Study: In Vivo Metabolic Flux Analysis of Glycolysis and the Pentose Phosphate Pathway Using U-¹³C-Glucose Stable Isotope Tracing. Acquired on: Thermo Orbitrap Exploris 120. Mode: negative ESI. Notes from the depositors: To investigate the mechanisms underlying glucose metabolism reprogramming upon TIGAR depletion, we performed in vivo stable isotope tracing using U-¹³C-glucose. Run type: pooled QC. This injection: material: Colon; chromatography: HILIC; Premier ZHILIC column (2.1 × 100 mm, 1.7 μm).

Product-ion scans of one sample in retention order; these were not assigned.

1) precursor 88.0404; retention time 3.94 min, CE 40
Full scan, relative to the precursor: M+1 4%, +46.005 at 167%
[mz 50.8190 intens 4 | mz 88.0404 intens 100]

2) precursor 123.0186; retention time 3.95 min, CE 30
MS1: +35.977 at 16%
[mz 58.9387 intens 4 | mz 75.5055 intens 4 | mz 79.9574 intens 100 | mz 115.8326 intens 5]

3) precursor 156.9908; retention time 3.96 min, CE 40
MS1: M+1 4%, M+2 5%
[mz 59.0139 intens 100]

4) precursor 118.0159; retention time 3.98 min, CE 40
[mz 66.0100 intens 9 | mz 74.0249 intens 10 | mz 90.0098 intens 25 | mz 100.9262 intens 15 | mz 118.0159 intens 100]

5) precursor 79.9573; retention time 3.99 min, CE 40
[mz 79.9573 intens 100 | mz 80.0016 intens 18]

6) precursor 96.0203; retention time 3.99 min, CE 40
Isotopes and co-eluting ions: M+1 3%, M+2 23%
[mz 79.9174 intens 2 | mz 96.0204 intens 100]

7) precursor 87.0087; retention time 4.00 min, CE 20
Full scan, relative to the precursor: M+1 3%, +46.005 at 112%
[mz 59.0139 intens 5 | mz 87.0089 intens 100]

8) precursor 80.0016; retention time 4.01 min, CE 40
[mz 79.9574 intens 100 | mz 80.0016 intens 6]

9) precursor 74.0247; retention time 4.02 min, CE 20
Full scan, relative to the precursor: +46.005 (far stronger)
[mz 74.0248 intens 100]

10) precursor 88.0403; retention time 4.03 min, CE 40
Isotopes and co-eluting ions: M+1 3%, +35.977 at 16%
[mz 86.0250 intens 1 | mz 88.0405 intens 100]

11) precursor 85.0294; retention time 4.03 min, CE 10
[mz 84.9513 intens 8 | mz 84.9907 intens 100 | mz 85.0044 intens 69 | mz 85.0295 intens 8]

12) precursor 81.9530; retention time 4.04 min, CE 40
[mz 81.9532 intens 100 | mz 81.9616 intens 13]

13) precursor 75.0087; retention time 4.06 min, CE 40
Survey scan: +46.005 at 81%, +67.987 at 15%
[mz 58.6675 intens 4 | mz 75.0088 intens 100]

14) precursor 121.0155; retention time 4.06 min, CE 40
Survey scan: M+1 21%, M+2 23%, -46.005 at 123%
[mz 55.0256 intens 3 | mz 65.0148 intens 4 | mz 66.0097 intens 4 | mz 93.0209 intens 3 | mz 94.0177 intens 4 | mz 94.0243 intens 9 | mz 121.0160 intens 100]

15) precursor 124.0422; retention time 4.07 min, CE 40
[mz 79.9574 intens 100]

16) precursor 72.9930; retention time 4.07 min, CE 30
[mz 51.7354 intens 6 | mz 72.9931 intens 100]

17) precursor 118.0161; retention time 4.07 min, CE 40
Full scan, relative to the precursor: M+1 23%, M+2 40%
[mz 56.0633 intens 4 | mz 64.0067 intens 4 | mz 66.0099 intens 9 | mz 74.0247 intens 23 | mz 90.0097 intens 37 | mz 100.9264 intens 22 | mz 118.0159 intens 100]

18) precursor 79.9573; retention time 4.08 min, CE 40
[mz 79.9573 intens 100 | mz 80.0015 intens 9]

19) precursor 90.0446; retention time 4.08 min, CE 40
[mz 89.9259 intens 5 | mz 90.0099 intens 15 | mz 90.0279 intens 39 | mz 90.0449 intens 100]

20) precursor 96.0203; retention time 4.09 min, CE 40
[mz 69.0094 intens 3 | mz 79.3368 intens 2 | mz 81.1860 intens 2 | mz 84.9174 intens 2 | mz 96.0203 intens 100]

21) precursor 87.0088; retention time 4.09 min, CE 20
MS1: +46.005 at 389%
[mz 63.1216 intens 5 | mz 87.0091 intens 100]

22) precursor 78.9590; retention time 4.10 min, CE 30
[mz 52.3596 intens 18 | mz 64.5607 intens 18 | mz 78.9591 intens 100]

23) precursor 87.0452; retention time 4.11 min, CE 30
[mz 54.9061 intens 100 | mz 67.9190 intens 68]

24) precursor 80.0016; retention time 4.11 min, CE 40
[mz 54.6306 intens 2 | mz 72.1037 intens 2 | mz 80.0017 intens 100]

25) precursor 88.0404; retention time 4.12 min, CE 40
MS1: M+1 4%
[mz 88.0404 intens 100 | mz 88.0619 intens 1]

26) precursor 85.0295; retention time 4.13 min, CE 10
[mz 57.9934 intens 27 | mz 85.0295 intens 100]

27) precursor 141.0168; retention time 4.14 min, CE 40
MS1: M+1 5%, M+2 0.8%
[mz 59.0138 intens 100 | mz 60.0172 intens 13 | mz 61.0180 intens 99]

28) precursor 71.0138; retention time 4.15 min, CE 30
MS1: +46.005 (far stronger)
[mz 61.4293 intens 22 | mz 71.0140 intens 100]

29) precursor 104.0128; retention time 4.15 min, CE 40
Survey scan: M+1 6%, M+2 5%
[mz 55.8833 intens 4 | mz 56.3659 intens 4 | mz 88.3703 intens 5 | mz 95.0274 intens 4 | mz 104.0129 intens 100]

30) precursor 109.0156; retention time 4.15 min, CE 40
[mz 66.0097 intens 8 | mz 66.4423 intens 5 | mz 89.7406 intens 5 | mz 109.0157 intens 100]
